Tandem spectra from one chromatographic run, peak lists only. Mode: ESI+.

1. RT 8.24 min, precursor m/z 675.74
mz 559.123 intensity 82 / mz 613.299 intensity 100 / mz 614.154 intensity 76 / mz 623.583 intensity 79 / mz 626.321 intensity 86 / mz 628.867 intensity 106 / mz 631.241 intensity 311 / mz 639.060 intensity 153 / mz 640.208 intensity 106 / mz 656.690 intensity 138 / mz 657.235 intensity 1000 / mz 658.191 intensity 737 / mz 659.226 intensity 91 / mz 666.065 intensity 140

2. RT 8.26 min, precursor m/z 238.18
mz 178.137 intensity 1000 / mz 192.159 intensity 21 / mz 220.115 intensity 208

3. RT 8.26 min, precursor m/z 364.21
mz 290.107 intensity 60 / mz 300.185 intensity 44 / mz 302.119 intensity 58 / mz 304.098 intensity 87 / mz 305.256 intensity 51 / mz 318.094 intensity 186 / mz 319.117 intensity 106 / mz 320.160 intensity 156 / mz 328.068 intensity 128 / mz 329.121 intensity 69 / mz 332.021 intensity 50 / mz 345.239 intensity 280 / mz 346.153 intensity 1000 / mz 347.074 intensity 298

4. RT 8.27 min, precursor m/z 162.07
mz 116.004 intensity 30 / mz 119.890 intensity 1000 / mz 133.917 intensity 34 / mz 144.059 intensity 49

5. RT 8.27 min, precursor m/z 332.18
mz 246.081 intensity 70 / mz 260.113 intensity 98 / mz 270.095 intensity 53 / mz 272.197 intensity 115 / mz 273.262 intensity 50 / mz 286.138 intensity 168 / mz 287.102 intensity 66 / mz 288.109 intensity 119 / mz 288.972 intensity 80 / mz 296.075 intensity 119 / mz 297.234 intensity 55 / mz 304.243 intensity 72 / mz 314.160 intensity 1000 / mz 315.104 intensity 331

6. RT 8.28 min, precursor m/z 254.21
mz 139.987 intensity 73 / mz 180.056 intensity 54 / mz 194.032 intensity 60 / mz 208.089 intensity 115 / mz 208.950 intensity 56 / mz 210.195 intensity 66 / mz 218.085 intensity 65 / mz 219.085 intensity 126 / mz 222.067 intensity 66 / mz 226.082 intensity 74 / mz 227.158 intensity 57 / mz 236.120 intensity 1000 / mz 237.045 intensity 213 / mz 244.894 intensity 117

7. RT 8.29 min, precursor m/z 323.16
mz 207.133 intensity 31 / mz 249.195 intensity 38 / mz 261.222 intensity 76 / mz 263.252 intensity 33 / mz 277.112 intensity 116 / mz 278.129 intensity 42 / mz 279.167 intensity 152 / mz 287.091 intensity 94 / mz 291.128 intensity 87 / mz 295.133 intensity 35 / mz 304.282 intensity 171 / mz 305.158 intensity 1000 / mz 306.115 intensity 128 / mz 314.311 intensity 55

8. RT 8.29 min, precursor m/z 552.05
mz 489.200 intensity 105 / mz 490.079 intensity 74 / mz 491.238 intensity 45 / mz 505.119 intensity 46 / mz 506.084 intensity 82 / mz 507.241 intensity 95 / mz 508.147 intensity 163 / mz 515.096 intensity 63 / mz 516.008 intensity 144 / mz 517.120 intensity 52 / mz 520.278 intensity 59 / mz 533.095 intensity 579 / mz 534.053 intensity 1000 / mz 534.798 intensity 93

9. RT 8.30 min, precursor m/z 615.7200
mz 553.239 intensity 71 / mz 554.280 intensity 84 / mz 570.243 intensity 94 / mz 571.203 intensity 161 / mz 572.280 intensity 164 / mz 578.593 intensity 143 / mz 579.246 intensity 216 / mz 580.223 intensity 197 / mz 583.168 intensity 78 / mz 597.056 intensity 1000 / mz 597.639 intensity 148 / mz 598.264 intensity 775 / mz 599.303 intensity 56 / mz 606.696 intensity 64

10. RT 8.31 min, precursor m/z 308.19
mz 174.966 intensity 50 / mz 192.095 intensity 82 / mz 244.185 intensity 67 / mz 245.155 intensity 47 / mz 246.079 intensity 55 / mz 248.061 intensity 75 / mz 261.112 intensity 56 / mz 262.158 intensity 207 / mz 263.112 intensity 110 / mz 264.184 intensity 363 / mz 272.124 intensity 277 / mz 289.122 intensity 180 / mz 290.130 intensity 1000 / mz 291.096 intensity 161

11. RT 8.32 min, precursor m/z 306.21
mz 218.068 intensity 56 / mz 220.203 intensity 98 / mz 233.151 intensity 46 / mz 244.240 intensity 102 / mz 246.142 intensity 57 / mz 247.184 intensity 57 / mz 260.162 intensity 191 / mz 262.173 intensity 869 / mz 263.153 intensity 50 / mz 270.188 intensity 92 / mz 271.210 intensity 84 / mz 287.192 intensity 74 / mz 288.182 intensity 1000 / mz 289.098 intensity 269

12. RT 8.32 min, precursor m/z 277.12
mz 147.007 intensity 88 / mz 161.144 intensity 62 / mz 215.211 intensity 49 / mz 216.096 intensity 68 / mz 217.143 intensity 56 / mz 231.136 intensity 478 / mz 232.142 intensity 81 / mz 233.156 intensity 183 / mz 234.169 intensity 48 / mz 235.221 intensity 47 / mz 249.092 intensity 79 / mz 258.177 intensity 102 / mz 259.146 intensity 1000 / mz 260.133 intensity 108

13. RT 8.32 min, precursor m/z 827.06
mz 467.573 intensity 65 / mz 593.732 intensity 83 / mz 650.860 intensity 65 / mz 763.053 intensity 119 / mz 780.037 intensity 93 / mz 782.250 intensity 377 / mz 783.136 intensity 306 / mz 790.080 intensity 223 / mz 791.101 intensity 75 / mz 792.251 intensity 72 / mz 796.157 intensity 106 / mz 808.120 intensity 520 / mz 809.075 intensity 1000 / mz 810.346 intensity 201

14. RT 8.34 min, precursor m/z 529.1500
mz 449.105 intensity 58 / mz 467.217 intensity 168 / mz 469.333 intensity 52 / mz 482.697 intensity 92 / mz 484.239 intensity 113 / mz 485.167 intensity 185 / mz 486.194 intensity 49 / mz 492.160 intensity 72 / mz 493.150 intensity 277 / mz 494.132 intensity 51 / mz 510.327 intensity 429 / mz 511.184 intensity 1000 / mz 512.211 intensity 253 / mz 519.899 intensity 86

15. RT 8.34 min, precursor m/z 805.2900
mz 615.081 intensity 40 / mz 724.240 intensity 43 / mz 725.249 intensity 40 / mz 742.481 intensity 38 / mz 743.270 intensity 100 / mz 751.050 intensity 41 / mz 759.165 intensity 40 / mz 761.178 intensity 216 / mz 769.205 intensity 56 / mz 773.379 intensity 49 / mz 787.079 intensity 1000 / mz 788.160 intensity 47 / mz 793.040 intensity 73 / mz 796.154 intensity 104

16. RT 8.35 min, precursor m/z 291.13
mz 147.016 intensity 75 / mz 230.067 intensity 40 / mz 231.155 intensity 45 / mz 245.118 intensity 238 / mz 246.138 intensity 83 / mz 247.150 intensity 117 / mz 248.150 intensity 40 / mz 255.042 intensity 40 / mz 259.214 intensity 38 / mz 263.270 intensity 48 / mz 272.120 intensity 204 / mz 273.158 intensity 1000 / mz 274.123 intensity 75 / mz 282.239 intensity 53

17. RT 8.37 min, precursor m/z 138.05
mz 68.944 intensity 46 / mz 81.061 intensity 48 / mz 82.117 intensity 71 / mz 93.005 intensity 41 / mz 95.998 intensity 1000 / mz 97.039 intensity 177 / mz 109.113 intensity 43 / mz 110.959 intensity 56 / mz 119.937 intensity 801

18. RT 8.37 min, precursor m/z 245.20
mz 113.888 intensity 1000 / mz 132.130 intensity 34 / mz 168.173 intensity 90 / mz 185.086 intensity 29 / mz 186.059 intensity 365 / mz 199.089 intensity 83 / mz 201.044 intensity 48 / mz 202.223 intensity 32 / mz 203.102 intensity 51 / mz 210.101 intensity 81 / mz 216.990 intensity 46 / mz 227.033 intensity 388 / mz 228.043 intensity 362 / mz 231.171 intensity 23

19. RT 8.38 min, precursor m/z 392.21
mz 288.187 intensity 21 / mz 310.209 intensity 22 / mz 330.154 intensity 53 / mz 332.195 intensity 44 / mz 332.967 intensity 24 / mz 346.235 intensity 1000 / mz 347.096 intensity 126 / mz 348.214 intensity 165 / mz 349.125 intensity 20 / mz 356.136 intensity 89 / mz 360.225 intensity 27 / mz 374.134 intensity 645 / mz 375.088 intensity 100

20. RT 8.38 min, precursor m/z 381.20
mz 146.971 intensity 52 / mz 247.095 intensity 209 / mz 281.037 intensity 116 / mz 307.032 intensity 31 / mz 317.142 intensity 30 / mz 319.089 intensity 49 / mz 321.168 intensity 61 / mz 335.121 intensity 134 / mz 337.188 intensity 90 / mz 345.027 intensity 91 / mz 349.016 intensity 37 / mz 352.997 intensity 50 / mz 363.115 intensity 1000 / mz 364.152 intensity 101

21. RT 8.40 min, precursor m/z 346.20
mz 248.124 intensity 178 / mz 272.137 intensity 62 / mz 282.106 intensity 79 / mz 284.148 intensity 91 / mz 286.127 intensity 82 / mz 300.079 intensity 116 / mz 301.119 intensity 110 / mz 302.130 intensity 171 / mz 303.092 intensity 54 / mz 310.143 intensity 74 / mz 311.029 intensity 78 / mz 318.173 intensity 70 / mz 328.129 intensity 1000 / mz 329.102 intensity 312

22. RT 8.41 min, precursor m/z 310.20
mz 196.146 intensity 50 / mz 240.167 intensity 65 / mz 246.257 intensity 57 / mz 248.009 intensity 74 / mz 250.192 intensity 148 / mz 251.251 intensity 40 / mz 264.152 intensity 190 / mz 266.264 intensity 80 / mz 274.106 intensity 79 / mz 275.178 intensity 45 / mz 278.155 intensity 76 / mz 282.129 intensity 55 / mz 292.146 intensity 1000 / mz 293.136 intensity 123

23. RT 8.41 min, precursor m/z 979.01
mz 503.244 intensity 112 / mz 531.232 intensity 143 / mz 694.251 intensity 120 / mz 724.195 intensity 109 / mz 790.118 intensity 110 / mz 796.145 intensity 164 / mz 807.699 intensity 116 / mz 884.573 intensity 90 / mz 918.042 intensity 134 / mz 929.561 intensity 86 / mz 934.160 intensity 155 / mz 942.297 intensity 556 / mz 960.150 intensity 1000 / mz 961.530 intensity 137

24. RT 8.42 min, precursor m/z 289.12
mz 202.958 intensity 25 / mz 228.149 intensity 30 / mz 243.115 intensity 72 / mz 244.134 intensity 28 / mz 245.146 intensity 87 / mz 253.071 intensity 189 / mz 270.163 intensity 132 / mz 271.124 intensity 1000 / mz 272.057 intensity 44

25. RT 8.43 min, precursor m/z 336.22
mz 246.069 intensity 20 / mz 272.112 intensity 80 / mz 274.139 intensity 35 / mz 276.074 intensity 35 / mz 290.195 intensity 164 / mz 292.107 intensity 84 / mz 300.085 intensity 95 / mz 301.080 intensity 22 / mz 304.201 intensity 42 / mz 318.111 intensity 1000 / mz 319.089 intensity 142 / mz 326.973 intensity 24

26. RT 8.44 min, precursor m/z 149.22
mz 71.083 intensity 29 / mz 80.961 intensity 85 / mz 105.042 intensity 102 / mz 107.108 intensity 395 / mz 107.962 intensity 340 / mz 119.143 intensity 144 / mz 120.956 intensity 1000 / mz 131.098 intensity 552 / mz 132.064 intensity 129 / mz 133.042 intensity 55 / mz 134.008 intensity 247 / mz 135.035 intensity 95

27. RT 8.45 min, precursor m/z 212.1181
mz 93.909 intensity 880 / mz 118.935 intensity 1000 / mz 152.010 intensity 46 / mz 166.034 intensity 24 / mz 194.122 intensity 244 / mz 194.979 intensity 937

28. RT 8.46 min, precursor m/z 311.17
mz 135.017 intensity 107 / mz 137.077 intensity 129 / mz 163.080 intensity 350 / mz 180.990 intensity 207 / mz 185.101 intensity 85 / mz 251.197 intensity 247 / mz 265.149 intensity 181 / mz 267.121 intensity 155 / mz 275.078 intensity 94 / mz 279.202 intensity 100 / mz 283.073 intensity 99 / mz 293.107 intensity 1000 / mz 294.200 intensity 168 / mz 302.172 intensity 67

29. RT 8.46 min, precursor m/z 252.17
mz 137.979 intensity 81 / mz 166.062 intensity 327 / mz 178.175 intensity 20 / mz 192.086 intensity 32 / mz 194.088 intensity 1000 / mz 194.803 intensity 21 / mz 206.187 intensity 39 / mz 208.076 intensity 26 / mz 224.183 intensity 37 / mz 233.108 intensity 38 / mz 234.095 intensity 763 / mz 235.137 intensity 65

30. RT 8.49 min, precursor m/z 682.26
mz 601.435 intensity 63 / mz 619.750 intensity 65 / mz 620.468 intensity 72 / mz 621.324 intensity 54 / mz 622.333 intensity 77 / mz 628.081 intensity 85 / mz 637.329 intensity 57 / mz 638.168 intensity 151 / mz 645.397 intensity 83 / mz 646.071 intensity 117 / mz 647.101 intensity 112 / mz 663.311 intensity 361 / mz 664.198 intensity 1000 / mz 665.124 intensity 180

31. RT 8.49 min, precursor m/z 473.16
mz 356.264 intensity 54 / mz 410.204 intensity 87 / mz 427.104 intensity 91 / mz 428.124 intensity 165 / mz 429.279 intensity 105 / mz 430.289 intensity 54 / mz 436.162 intensity 90 / mz 437.029 intensity 200 / mz 441.100 intensity 71 / mz 454.140 intensity 925 / mz 455.162 intensity 1000 / mz 456.146 intensity 247 / mz 464.023 intensity 60 / mz 473.157 intensity 54

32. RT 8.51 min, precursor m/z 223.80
mz 163.105 intensity 206 / mz 164.901 intensity 125 / mz 177.068 intensity 252 / mz 178.051 intensity 174 / mz 178.965 intensity 204 / mz 179.987 intensity 101 / mz 180.963 intensity 105 / mz 182.015 intensity 80 / mz 192.064 intensity 158 / mz 194.985 intensity 149 / mz 196.089 intensity 83 / mz 205.041 intensity 957 / mz 206.079 intensity 1000 / mz 206.988 intensity 101

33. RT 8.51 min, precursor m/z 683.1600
mz 602.067 intensity 88 / mz 605.519 intensity 65 / mz 621.349 intensity 161 / mz 622.259 intensity 85 / mz 637.106 intensity 85 / mz 637.622 intensity 72 / mz 638.303 intensity 179 / mz 639.219 intensity 260 / mz 646.161 intensity 126 / mz 647.221 intensity 274 / mz 664.155 intensity 891 / mz 665.169 intensity 1000 / mz 666.242 intensity 208 / mz 673.714 intensity 164

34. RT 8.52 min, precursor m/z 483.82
mz 421.200 intensity 85 / mz 422.297 intensity 113 / mz 423.995 intensity 35 / mz 437.226 intensity 55 / mz 438.178 intensity 57 / mz 439.223 intensity 142 / mz 440.144 intensity 127 / mz 447.156 intensity 133 / mz 448.197 intensity 109 / mz 451.206 intensity 62 / mz 452.232 intensity 71 / mz 465.175 intensity 1000 / mz 466.200 intensity 797 / mz 467.058 intensity 75

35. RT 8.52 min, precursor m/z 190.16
mz 107.937 intensity 36 / mz 120.015 intensity 325 / mz 121.042 intensity 209 / mz 134.139 intensity 171 / mz 135.052 intensity 36 / mz 143.934 intensity 60 / mz 148.077 intensity 81 / mz 148.942 intensity 96 / mz 161.032 intensity 41 / mz 162.048 intensity 145 / mz 172.018 intensity 1000 / mz 173.072 intensity 77 / mz 175.109 intensity 72 / mz 188.197 intensity 41

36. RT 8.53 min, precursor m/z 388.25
mz 298.164 intensity 23 / mz 317.022 intensity 24 / mz 326.155 intensity 29 / mz 328.076 intensity 30 / mz 342.272 intensity 59 / mz 344.207 intensity 146 / mz 345.166 intensity 24 / mz 352.111 intensity 57 / mz 353.091 intensity 40 / mz 358.324 intensity 27 / mz 360.165 intensity 31 / mz 370.111 intensity 445 / mz 371.154 intensity 1000 / mz 379.061 intensity 25

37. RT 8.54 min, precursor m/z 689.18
mz 338.194 intensity 72 / mz 609.282 intensity 59 / mz 626.227 intensity 178 / mz 627.324 intensity 130 / mz 644.149 intensity 181 / mz 645.258 intensity 292 / mz 652.152 intensity 68 / mz 653.172 intensity 186 / mz 654.246 intensity 72 / mz 658.030 intensity 64 / mz 670.192 intensity 756 / mz 671.169 intensity 1000 / mz 672.141 intensity 155 / mz 679.345 intensity 81

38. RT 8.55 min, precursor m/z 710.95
mz 615.371 intensity 46 / mz 649.270 intensity 122 / mz 657.000 intensity 60 / mz 665.211 intensity 56 / mz 666.253 intensity 85 / mz 667.136 intensity 161 / mz 674.162 intensity 154 / mz 675.043 intensity 114 / mz 678.290 intensity 63 / mz 691.730 intensity 103 / mz 692.284 intensity 1000 / mz 693.208 intensity 810 / mz 694.105 intensity 76 / mz 702.014 intensity 66

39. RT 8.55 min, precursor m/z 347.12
mz 249.207 intensity 27 / mz 267.131 intensity 28 / mz 283.188 intensity 24 / mz 287.144 intensity 35 / mz 300.169 intensity 51 / mz 301.072 intensity 57 / mz 302.189 intensity 58 / mz 303.071 intensity 68 / mz 310.077 intensity 91 / mz 311.106 intensity 54 / mz 318.118 intensity 27 / mz 328.183 intensity 206 / mz 329.079 intensity 1000 / mz 330.099 intensity 91

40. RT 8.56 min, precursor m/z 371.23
mz 132.949 intensity 136 / mz 177.008 intensity 101 / mz 283.117 intensity 70 / mz 309.243 intensity 59 / mz 311.135 intensity 62 / mz 325.081 intensity 99 / mz 326.246 intensity 98 / mz 327.162 intensity 158 / mz 335.120 intensity 139 / mz 339.153 intensity 51 / mz 352.212 intensity 182 / mz 353.049 intensity 1000 / mz 354.141 intensity 367 / mz 362.343 intensity 80

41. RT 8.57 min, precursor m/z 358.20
mz 272.209 intensity 50 / mz 296.096 intensity 61 / mz 298.085 intensity 131 / mz 312.170 intensity 141 / mz 313.202 intensity 50 / mz 314.182 intensity 197 / mz 315.118 intensity 71 / mz 322.155 intensity 168 / mz 326.154 intensity 110 / mz 330.299 intensity 72 / mz 339.250 intensity 105 / mz 340.132 intensity 1000 / mz 341.112 intensity 315 / mz 348.893 intensity 83

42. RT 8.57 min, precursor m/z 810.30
mz 516.791 intensity 52 / mz 564.532 intensity 45 / mz 679.144 intensity 42 / mz 748.181 intensity 66 / mz 750.223 intensity 69 / mz 756.199 intensity 66 / mz 764.274 intensity 56 / mz 766.297 intensity 389 / mz 774.152 intensity 183 / mz 788.279 intensity 101 / mz 791.350 intensity 72 / mz 792.144 intensity 1000 / mz 793.059 intensity 154 / mz 801.331 intensity 60

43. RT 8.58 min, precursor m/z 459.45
mz 379.177 intensity 75 / mz 398.239 intensity 109 / mz 399.230 intensity 51 / mz 400.920 intensity 52 / mz 414.140 intensity 116 / mz 415.142 intensity 130 / mz 416.280 intensity 142 / mz 423.076 intensity 161 / mz 424.022 intensity 80 / mz 427.165 intensity 53 / mz 441.093 intensity 1000 / mz 442.134 intensity 658 / mz 443.258 intensity 60 / mz 450.331 intensity 73

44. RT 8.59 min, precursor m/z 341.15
mz 100.005 intensity 340 / mz 228.186 intensity 43 / mz 280.978 intensity 48 / mz 282.065 intensity 62 / mz 283.117 intensity 50 / mz 295.074 intensity 141 / mz 296.064 intensity 1000 / mz 297.236 intensity 89 / mz 305.060 intensity 112 / mz 309.170 intensity 126 / mz 313.147 intensity 46 / mz 322.165 intensity 138 / mz 323.122 intensity 928 / mz 324.055 intensity 199

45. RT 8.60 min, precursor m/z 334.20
mz 220.142 intensity 50 / mz 234.137 intensity 44 / mz 270.169 intensity 48 / mz 272.175 intensity 82 / mz 274.143 intensity 65 / mz 288.138 intensity 164 / mz 289.149 intensity 39 / mz 290.220 intensity 105 / mz 298.077 intensity 108 / mz 298.998 intensity 46 / mz 302.117 intensity 44 / mz 306.249 intensity 59 / mz 316.203 intensity 1000 / mz 317.058 intensity 144

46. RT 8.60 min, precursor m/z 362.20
mz 232.068 intensity 50 / mz 298.273 intensity 54 / mz 300.210 intensity 49 / mz 301.143 intensity 36 / mz 302.137 intensity 49 / mz 316.129 intensity 99 / mz 317.134 intensity 92 / mz 318.175 intensity 113 / mz 326.111 intensity 110 / mz 327.086 intensity 90 / mz 334.317 intensity 59 / mz 343.182 intensity 114 / mz 344.208 intensity 1000 / mz 345.118 intensity 252

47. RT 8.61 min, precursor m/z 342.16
mz 100.072 intensity 89 / mz 214.161 intensity 107 / mz 238.183 intensity 66 / mz 256.110 intensity 57 / mz 274.229 intensity 86 / mz 282.049 intensity 75 / mz 296.071 intensity 170 / mz 297.049 intensity 307 / mz 298.132 intensity 126 / mz 306.151 intensity 123 / mz 323.298 intensity 155 / mz 324.113 intensity 1000 / mz 325.071 intensity 192 / mz 333.222 intensity 62

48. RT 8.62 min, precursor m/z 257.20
mz 83.918 intensity 112 / mz 114.006 intensity 44 / mz 143.987 intensity 40 / mz 156.048 intensity 1000 / mz 180.125 intensity 26 / mz 198.122 intensity 856 / mz 239.098 intensity 406

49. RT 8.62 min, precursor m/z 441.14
mz 368.213 intensity 51 / mz 378.175 intensity 41 / mz 379.191 intensity 89 / mz 380.274 intensity 67 / mz 394.231 intensity 59 / mz 395.208 intensity 134 / mz 396.220 intensity 118 / mz 397.225 intensity 117 / mz 404.157 intensity 106 / mz 405.108 intensity 94 / mz 409.185 intensity 42 / mz 422.225 intensity 543 / mz 423.169 intensity 1000 / mz 424.128 intensity 222

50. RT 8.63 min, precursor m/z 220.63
mz 161.045 intensity 98 / mz 174.089 intensity 160 / mz 175.108 intensity 157 / mz 176.060 intensity 147 / mz 176.942 intensity 145 / mz 178.120 intensity 117 / mz 179.074 intensity 66 / mz 188.157 intensity 92 / mz 192.056 intensity 122 / mz 193.116 intensity 138 / mz 202.032 intensity 766 / mz 203.053 intensity 1000 / mz 203.971 intensity 179 / mz 205.183 intensity 228

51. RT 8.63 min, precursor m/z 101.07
mz 54.848 intensity 50 / mz 59.017 intensity 330 / mz 59.849 intensity 1000 / mz 80.455 intensity 146 / mz 82.937 intensity 177

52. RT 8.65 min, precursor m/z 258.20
mz 83.978 intensity 113 / mz 114.040 intensity 46 / mz 144.041 intensity 45 / mz 156.061 intensity 1000 / mz 157.104 intensity 129 / mz 180.092 intensity 32 / mz 198.141 intensity 811 / mz 199.126 intensity 136 / mz 239.181 intensity 352 / mz 240.147 intensity 111

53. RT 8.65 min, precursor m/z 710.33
mz 261.044 intensity 52 / mz 484.025 intensity 46 / mz 568.070 intensity 44 / mz 648.253 intensity 79 / mz 657.088 intensity 56 / mz 666.182 intensity 301 / mz 667.234 intensity 67 / mz 670.251 intensity 46 / mz 673.843 intensity 144 / mz 674.484 intensity 118 / mz 675.111 intensity 64 / mz 692.046 intensity 1000 / mz 692.849 intensity 185 / mz 693.438 intensity 99

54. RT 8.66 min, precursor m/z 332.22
mz 146.037 intensity 156 / mz 190.175 intensity 80 / mz 204.230 intensity 61 / mz 270.272 intensity 82 / mz 272.113 intensity 77 / mz 274.166 intensity 91 / mz 286.197 intensity 301 / mz 287.150 intensity 63 / mz 288.201 intensity 994 / mz 289.282 intensity 56 / mz 296.201 intensity 86 / mz 300.166 intensity 68 / mz 314.111 intensity 1000 / mz 315.127 intensity 186

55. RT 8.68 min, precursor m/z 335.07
mz 244.964 intensity 45 / mz 273.027 intensity 44 / mz 274.247 intensity 63 / mz 275.124 intensity 46 / mz 276.047 intensity 32 / mz 288.176 intensity 37 / mz 289.067 intensity 48 / mz 290.180 intensity 62 / mz 291.166 intensity 57 / mz 299.114 intensity 38 / mz 306.082 intensity 31 / mz 316.227 intensity 277 / mz 317.071 intensity 1000 / mz 318.134 intensity 50

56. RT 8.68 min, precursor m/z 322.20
mz 206.110 intensity 83 / mz 224.142 intensity 64 / mz 234.259 intensity 39 / mz 248.205 intensity 33 / mz 260.242 intensity 76 / mz 262.130 intensity 75 / mz 266.230 intensity 34 / mz 268.133 intensity 36 / mz 276.144 intensity 106 / mz 278.210 intensity 180 / mz 286.206 intensity 198 / mz 294.205 intensity 40 / mz 304.122 intensity 1000 / mz 305.119 intensity 90

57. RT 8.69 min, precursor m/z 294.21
mz 98.017 intensity 53 / mz 150.099 intensity 40 / mz 193.069 intensity 32 / mz 232.172 intensity 39 / mz 234.157 intensity 78 / mz 247.262 intensity 44 / mz 248.150 intensity 148 / mz 249.119 intensity 42 / mz 250.165 intensity 749 / mz 258.167 intensity 87 / mz 262.047 intensity 85 / mz 275.194 intensity 46 / mz 276.107 intensity 1000 / mz 277.008 intensity 87

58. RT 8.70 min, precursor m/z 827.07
mz 463.675 intensity 101 / mz 745.171 intensity 106 / mz 764.227 intensity 185 / mz 765.472 intensity 98 / mz 766.346 intensity 110 / mz 780.898 intensity 125 / mz 781.856 intensity 99 / mz 782.425 intensity 323 / mz 783.137 intensity 331 / mz 789.848 intensity 159 / mz 791.072 intensity 359 / mz 806.588 intensity 115 / mz 808.148 intensity 842 / mz 809.144 intensity 1000

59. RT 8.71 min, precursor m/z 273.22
mz 99.988 intensity 1000 / mz 138.072 intensity 70 / mz 146.135 intensity 40 / mz 186.100 intensity 39 / mz 213.068 intensity 88 / mz 214.045 intensity 205 / mz 227.145 intensity 327 / mz 228.127 intensity 87 / mz 229.117 intensity 148 / mz 230.188 intensity 47 / mz 245.064 intensity 139 / mz 255.039 intensity 731 / mz 256.163 intensity 219 / mz 258.216 intensity 39

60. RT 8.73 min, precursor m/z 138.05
mz 81.931 intensity 198 / mz 83.960 intensity 51 / mz 95.007 intensity 306 / mz 95.985 intensity 1000 / mz 108.083 intensity 23 / mz 109.999 intensity 554 / mz 110.946 intensity 171 / mz 119.950 intensity 312 / mz 120.993 intensity 61

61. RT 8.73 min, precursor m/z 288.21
mz 114.965 intensity 122 / mz 127.996 intensity 71 / mz 156.027 intensity 1000 / mz 157.010 intensity 297 / mz 242.149 intensity 51 / mz 243.049 intensity 33 / mz 244.100 intensity 46 / mz 245.107 intensity 25 / mz 252.183 intensity 24 / mz 256.168 intensity 29 / mz 260.182 intensity 25 / mz 269.210 intensity 67 / mz 270.147 intensity 421 / mz 271.039 intensity 108

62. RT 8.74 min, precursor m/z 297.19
mz 236.220 intensity 935 / mz 237.163 intensity 1000 / mz 251.154 intensity 39 / mz 261.100 intensity 33 / mz 265.064 intensity 27 / mz 278.248 intensity 74 / mz 279.146 intensity 219 / mz 280.091 intensity 73

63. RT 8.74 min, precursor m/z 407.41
mz 344.166 intensity 55 / mz 345.166 intensity 118 / mz 346.291 intensity 76 / mz 347.268 intensity 64 / mz 361.144 intensity 172 / mz 362.168 intensity 129 / mz 363.158 intensity 237 / mz 364.133 intensity 70 / mz 371.008 intensity 98 / mz 372.177 intensity 77 / mz 375.203 intensity 84 / mz 379.250 intensity 56 / mz 389.144 intensity 1000 / mz 390.168 intensity 439

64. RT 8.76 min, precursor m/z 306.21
mz 137.981 intensity 54 / mz 175.028 intensity 62 / mz 189.124 intensity 48 / mz 232.067 intensity 185 / mz 246.152 intensity 88 / mz 248.205 intensity 53 / mz 260.194 intensity 192 / mz 261.148 intensity 57 / mz 262.178 intensity 240 / mz 270.091 intensity 66 / mz 274.116 intensity 88 / mz 287.144 intensity 176 / mz 288.172 intensity 1000 / mz 289.085 intensity 238

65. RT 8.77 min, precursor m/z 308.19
mz 246.154 intensity 70 / mz 247.287 intensity 52 / mz 248.162 intensity 666 / mz 249.090 intensity 54 / mz 252.099 intensity 60 / mz 262.135 intensity 148 / mz 262.939 intensity 47 / mz 264.086 intensity 113 / mz 265.115 intensity 45 / mz 272.204 intensity 72 / mz 276.071 intensity 108 / mz 289.147 intensity 132 / mz 290.167 intensity 1000 / mz 291.107 intensity 298

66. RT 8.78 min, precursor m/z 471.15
mz 407.285 intensity 55 / mz 408.218 intensity 74 / mz 409.997 intensity 66 / mz 425.146 intensity 100 / mz 426.206 intensity 223 / mz 427.117 intensity 120 / mz 434.138 intensity 196 / mz 435.121 intensity 240 / mz 436.112 intensity 90 / mz 439.025 intensity 61 / mz 452.215 intensity 806 / mz 453.112 intensity 1000 / mz 454.179 intensity 222 / mz 461.828 intensity 63

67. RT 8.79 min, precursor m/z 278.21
mz 164.098 intensity 139 / mz 176.146 intensity 80 / mz 178.107 intensity 56 / mz 184.112 intensity 196 / mz 204.244 intensity 54 / mz 216.058 intensity 72 / mz 232.155 intensity 194 / mz 234.149 intensity 142 / mz 236.019 intensity 78 / mz 242.176 intensity 91 / mz 246.226 intensity 64 / mz 250.241 intensity 69 / mz 260.100 intensity 1000 / mz 261.074 intensity 244

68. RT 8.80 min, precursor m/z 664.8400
mz 577.103 intensity 79 / mz 603.247 intensity 152 / mz 604.233 intensity 65 / mz 611.001 intensity 63 / mz 620.158 intensity 249 / mz 621.303 intensity 96 / mz 627.912 intensity 102 / mz 628.984 intensity 97 / mz 632.264 intensity 75 / mz 646.141 intensity 879 / mz 647.112 intensity 1000 / mz 648.109 intensity 194 / mz 650.339 intensity 67 / mz 655.573 intensity 111

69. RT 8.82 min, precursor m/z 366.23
mz 274.146 intensity 42 / mz 278.107 intensity 95 / mz 288.085 intensity 58 / mz 302.077 intensity 52 / mz 304.167 intensity 65 / mz 306.117 intensity 48 / mz 320.184 intensity 213 / mz 321.118 intensity 71 / mz 322.192 intensity 86 / mz 323.064 intensity 52 / mz 330.221 intensity 123 / mz 334.048 intensity 42 / mz 348.101 intensity 1000 / mz 349.156 intensity 200

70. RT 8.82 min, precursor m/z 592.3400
mz 234.054 intensity 261 / mz 276.166 intensity 215 / mz 304.193 intensity 344 / mz 374.218 intensity 329 / mz 375.311 intensity 109 / mz 376.283 intensity 141 / mz 532.325 intensity 490 / mz 533.352 intensity 117 / mz 546.154 intensity 77 / mz 548.241 intensity 152 / mz 556.159 intensity 198 / mz 557.132 intensity 138 / mz 574.232 intensity 1000 / mz 575.135 intensity 337

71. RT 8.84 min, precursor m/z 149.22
mz 67.000 intensity 21 / mz 74.972 intensity 59 / mz 78.949 intensity 86 / mz 87.123 intensity 50 / mz 103.030 intensity 133 / mz 104.000 intensity 31 / mz 107.104 intensity 513 / mz 108.083 intensity 28 / mz 116.877 intensity 62 / mz 120.964 intensity 1000 / mz 122.117 intensity 53 / mz 130.937 intensity 643

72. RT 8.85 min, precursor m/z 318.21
mz 148.065 intensity 81 / mz 216.105 intensity 75 / mz 232.163 intensity 66 / mz 246.163 intensity 53 / mz 256.091 intensity 59 / mz 258.084 intensity 108 / mz 259.126 intensity 57 / mz 272.233 intensity 325 / mz 273.089 intensity 53 / mz 274.169 intensity 154 / mz 282.055 intensity 61 / mz 290.217 intensity 53 / mz 300.136 intensity 1000 / mz 301.065 intensity 202

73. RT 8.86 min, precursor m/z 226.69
mz 166.113 intensity 173 / mz 167.068 intensity 88 / mz 168.040 intensity 125 / mz 180.117 intensity 450 / mz 181.049 intensity 184 / mz 183.091 intensity 122 / mz 184.219 intensity 91 / mz 185.052 intensity 86 / mz 195.134 intensity 148 / mz 198.129 intensity 116 / mz 199.180 intensity 141 / mz 208.067 intensity 1000 / mz 209.137 intensity 689 / mz 210.131 intensity 119

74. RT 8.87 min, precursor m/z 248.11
mz 229.016 intensity 680 / mz 230.080 intensity 1000

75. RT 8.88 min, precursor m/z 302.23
mz 155.995 intensity 171 / mz 200.063 intensity 247 / mz 201.179 intensity 78 / mz 242.143 intensity 326 / mz 243.046 intensity 115 / mz 256.168 intensity 137 / mz 257.048 intensity 86 / mz 258.145 intensity 115 / mz 266.109 intensity 72 / mz 274.183 intensity 57 / mz 283.135 intensity 155 / mz 284.081 intensity 1000 / mz 285.090 intensity 256 / mz 287.135 intensity 381

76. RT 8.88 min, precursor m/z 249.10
mz 229.104 intensity 32 / mz 230.141 intensity 167 / mz 231.033 intensity 1000

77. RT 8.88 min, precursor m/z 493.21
mz 229.029 intensity 251 / mz 247.072 intensity 1000 / mz 411.274 intensity 31 / mz 431.193 intensity 65 / mz 432.326 intensity 26 / mz 433.320 intensity 29 / mz 447.151 intensity 35 / mz 449.342 intensity 110 / mz 457.090 intensity 79 / mz 461.118 intensity 47 / mz 475.140 intensity 641 / mz 476.066 intensity 153 / mz 483.723 intensity 49 / mz 484.378 intensity 44

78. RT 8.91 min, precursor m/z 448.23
mz 220.053 intensity 301 / mz 386.138 intensity 67 / mz 387.253 intensity 81 / mz 388.277 intensity 63 / mz 389.240 intensity 66 / mz 402.187 intensity 110 / mz 404.173 intensity 125 / mz 405.189 intensity 68 / mz 412.100 intensity 148 / mz 413.185 intensity 149 / mz 416.161 intensity 62 / mz 429.197 intensity 240 / mz 430.203 intensity 1000 / mz 431.093 intensity 345

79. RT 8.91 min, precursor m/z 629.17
mz 549.215 intensity 72 / mz 555.332 intensity 55 / mz 566.047 intensity 57 / mz 567.275 intensity 71 / mz 568.953 intensity 56 / mz 584.234 intensity 184 / mz 585.257 intensity 219 / mz 593.232 intensity 133 / mz 594.148 intensity 65 / mz 606.630 intensity 76 / mz 610.257 intensity 431 / mz 611.114 intensity 1000 / mz 612.130 intensity 128 / mz 619.866 intensity 156

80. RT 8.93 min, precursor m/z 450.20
mz 276.097 intensity 147 / mz 304.071 intensity 78 / mz 362.132 intensity 65 / mz 388.166 intensity 93 / mz 390.272 intensity 89 / mz 396.264 intensity 83 / mz 404.136 intensity 119 / mz 405.109 intensity 119 / mz 406.129 intensity 140 / mz 414.193 intensity 196 / mz 418.174 intensity 65 / mz 431.239 intensity 395 / mz 432.240 intensity 1000 / mz 433.268 intensity 252

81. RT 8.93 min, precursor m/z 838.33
mz 571.315 intensity 64 / mz 612.186 intensity 71 / mz 750.267 intensity 84 / mz 751.443 intensity 107 / mz 793.369 intensity 93 / mz 794.206 intensity 325 / mz 795.935 intensity 97 / mz 798.190 intensity 64 / mz 802.151 intensity 127 / mz 820.153 intensity 1000 / mz 820.694 intensity 173 / mz 821.215 intensity 144 / mz 823.877 intensity 68 / mz 830.375 intensity 65

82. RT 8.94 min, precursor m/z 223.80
mz 162.937 intensity 100 / mz 164.094 intensity 93 / mz 164.973 intensity 69 / mz 166.898 intensity 75 / mz 176.992 intensity 177 / mz 178.027 intensity 140 / mz 178.978 intensity 50 / mz 180.944 intensity 94 / mz 182.085 intensity 92 / mz 182.990 intensity 50 / mz 194.981 intensity 87 / mz 204.975 intensity 1000 / mz 206.050 intensity 777 / mz 207.020 intensity 68

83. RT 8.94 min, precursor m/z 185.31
mz 60.046 intensity 30 / mz 85.028 intensity 32 / mz 125.044 intensity 104 / mz 127.079 intensity 32 / mz 137.065 intensity 37 / mz 139.006 intensity 42 / mz 140.938 intensity 86 / mz 142.106 intensity 60 / mz 142.905 intensity 92 / mz 149.096 intensity 69 / mz 153.093 intensity 185 / mz 162.153 intensity 35 / mz 167.048 intensity 1000 / mz 176.053 intensity 29

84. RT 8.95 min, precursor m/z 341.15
mz 99.960 intensity 295 / mz 242.033 intensity 50 / mz 278.169 intensity 41 / mz 279.173 intensity 38 / mz 281.056 intensity 36 / mz 294.983 intensity 101 / mz 296.031 intensity 1000 / mz 297.176 intensity 80 / mz 298.132 intensity 34 / mz 305.038 intensity 77 / mz 309.231 intensity 72 / mz 322.231 intensity 221 / mz 323.088 intensity 579 / mz 324.146 intensity 123

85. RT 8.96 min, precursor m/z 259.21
mz 113.909 intensity 154 / mz 124.976 intensity 126 / mz 127.946 intensity 1000 / mz 182.039 intensity 167 / mz 200.131 intensity 201 / mz 213.019 intensity 198 / mz 215.090 intensity 136 / mz 215.960 intensity 99 / mz 217.045 intensity 102 / mz 224.235 intensity 97 / mz 231.166 intensity 105 / mz 240.176 intensity 125 / mz 241.099 intensity 780 / mz 242.078 intensity 405

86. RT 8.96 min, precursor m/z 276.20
mz 136.034 intensity 248 / mz 162.086 intensity 290 / mz 173.055 intensity 77 / mz 176.079 intensity 202 / mz 177.162 intensity 183 / mz 202.188 intensity 64 / mz 217.180 intensity 132 / mz 228.117 intensity 58 / mz 230.165 intensity 327 / mz 232.156 intensity 220 / mz 234.159 intensity 175 / mz 244.166 intensity 72 / mz 258.146 intensity 1000 / mz 259.107 intensity 156

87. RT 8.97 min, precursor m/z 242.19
mz 182.102 intensity 139 / mz 196.030 intensity 20 / mz 198.116 intensity 52 / mz 199.999 intensity 32 / mz 207.248 intensity 24 / mz 210.026 intensity 286 / mz 214.116 intensity 25 / mz 224.147 intensity 1000 / mz 225.112 intensity 33

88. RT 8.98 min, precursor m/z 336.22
mz 236.117 intensity 23 / mz 246.128 intensity 37 / mz 262.110 intensity 30 / mz 272.143 intensity 110 / mz 274.130 intensity 37 / mz 276.148 intensity 39 / mz 288.965 intensity 44 / mz 290.218 intensity 195 / mz 292.230 intensity 100 / mz 300.198 intensity 189 / mz 301.217 intensity 26 / mz 308.160 intensity 23 / mz 318.154 intensity 1000 / mz 319.116 intensity 103

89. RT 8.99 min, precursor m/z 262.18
mz 146.009 intensity 84 / mz 147.124 intensity 53 / mz 168.064 intensity 75 / mz 174.061 intensity 74 / mz 192.975 intensity 81 / mz 201.986 intensity 70 / mz 203.129 intensity 39 / mz 206.059 intensity 88 / mz 216.080 intensity 285 / mz 218.139 intensity 66 / mz 220.045 intensity 75 / mz 234.229 intensity 38 / mz 244.139 intensity 1000 / mz 245.152 intensity 111

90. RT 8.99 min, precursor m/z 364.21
mz 211.094 intensity 59 / mz 218.140 intensity 72 / mz 301.300 intensity 58 / mz 304.135 intensity 83 / mz 306.220 intensity 119 / mz 318.133 intensity 148 / mz 319.160 intensity 63 / mz 320.273 intensity 179 / mz 328.193 intensity 98 / mz 332.115 intensity 61 / mz 345.252 intensity 250 / mz 346.180 intensity 1000 / mz 347.140 intensity 288 / mz 355.345 intensity 67

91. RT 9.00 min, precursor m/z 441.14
mz 369.292 intensity 59 / mz 379.232 intensity 77 / mz 381.127 intensity 80 / mz 394.087 intensity 60 / mz 395.069 intensity 159 / mz 396.144 intensity 132 / mz 397.074 intensity 124 / mz 398.163 intensity 99 / mz 404.133 intensity 132 / mz 405.095 intensity 101 / mz 413.095 intensity 81 / mz 422.200 intensity 664 / mz 423.076 intensity 1000 / mz 424.138 intensity 292

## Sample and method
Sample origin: Spheciospongia vesparium
Mass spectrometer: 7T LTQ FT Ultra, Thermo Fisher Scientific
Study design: Dissolved organic matter in reef seawater was profiled to test how sponge metabolism changes its composition. Seawater entering (inhalant) and exiting (exhalent) two Caribbean sponge species was compared with off reef seawater.
Setting: near-shore hard bottom reef
Material: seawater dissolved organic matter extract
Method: reverse phase LC, positive ESI, FT-ICR
Treatment: inhalant reef water
Study: MetaboLights MTBLS281 - GNPS Sponge exhalent seawater contains a unique chemical profile of dissolved organic matter
